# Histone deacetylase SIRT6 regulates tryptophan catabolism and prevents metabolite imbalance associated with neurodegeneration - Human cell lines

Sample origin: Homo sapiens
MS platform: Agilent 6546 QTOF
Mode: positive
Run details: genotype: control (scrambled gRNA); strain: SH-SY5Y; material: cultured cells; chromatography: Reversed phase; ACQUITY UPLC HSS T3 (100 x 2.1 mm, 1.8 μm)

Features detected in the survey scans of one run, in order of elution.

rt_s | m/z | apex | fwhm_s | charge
764 | 250.216 | 7.2e4 | 10 | 1
764 | 291.242 | 5.9e4 | 10 | 1
764 | 83.085 | 3.7e4 | 9 | -
764 | 151.148 | 3.6e4 | 5 | -
764 | 121.101 | 3.5e4 | 9 | -
764 | 125.096 | 3.5e4 | 9 | -
764 | 149.132 | 3.1e4 | 5 | -
764 | 109.101 | 3.1e4 | 10 | -
764 | 244.227 | 3.0e4 | 10 | -
764 | 95.085 | 2.2e4 | 10 | -
764 | 272.258 | 1.9e4 | 11 | -
764 | 947.953 | 1.9e4 | 124 | -
764 | 249.182 | 1.7e4 | 9 | -
764 | 802.905 | 1.7e4 | 98 | -
764 | 57.070 | 1.7e4 | 9 | -
764 | 125.132 | 1.6e4 | 9 | -
764 | 107.085 | 1.5e4 | 8 | -
764 | 111.117 | 1.4e4 | 8 | -
765 | 285.203 | 1.1e5 | 5 | -
765 | 241.177 | 6.4e4 | 6 | -
765 | 200.200 | 6.1e4 | 5 | -
765 | 280.248 | 4.3e4 | 5 | -
765 | 213.148 | 3.8e4 | 5 | -
765 | 308.279 | 3.2e4 | 6 | -
765 | 817.052 | 2.8e4 | 66 | -
765 | 91.039 | 2.6e4 | 4 | -
765 | 816.920 | 2.6e4 | 120 | 2
765 | 225.148 | 1.9e4 | 4 | -
766 | 924.501 | 3.3e4 | 168 | -
766 | 801.904 | 1.9e4 | 118 | -
766 | 864.948 | 1.7e4 | 44 | -
767 | 92.005 | 3.3e4 | 125 | -
769 | 70.991 | 1.8e4 | 129 | -
770 | 92.503 | 5.1e4 | 139 | -
770 | 280.190 | 1.9e4 | 11 | -
771 | 402.357 | 7.5e4 | 6 | 1
771 | 925.003 | 3.2e4 | 165 | -
771 | 696.398 | 2.7e4 | 140 | -
771 | 257.114 | 2.3e4 | 9 | -
771 | 111.521 | 2.3e4 | 143 | -
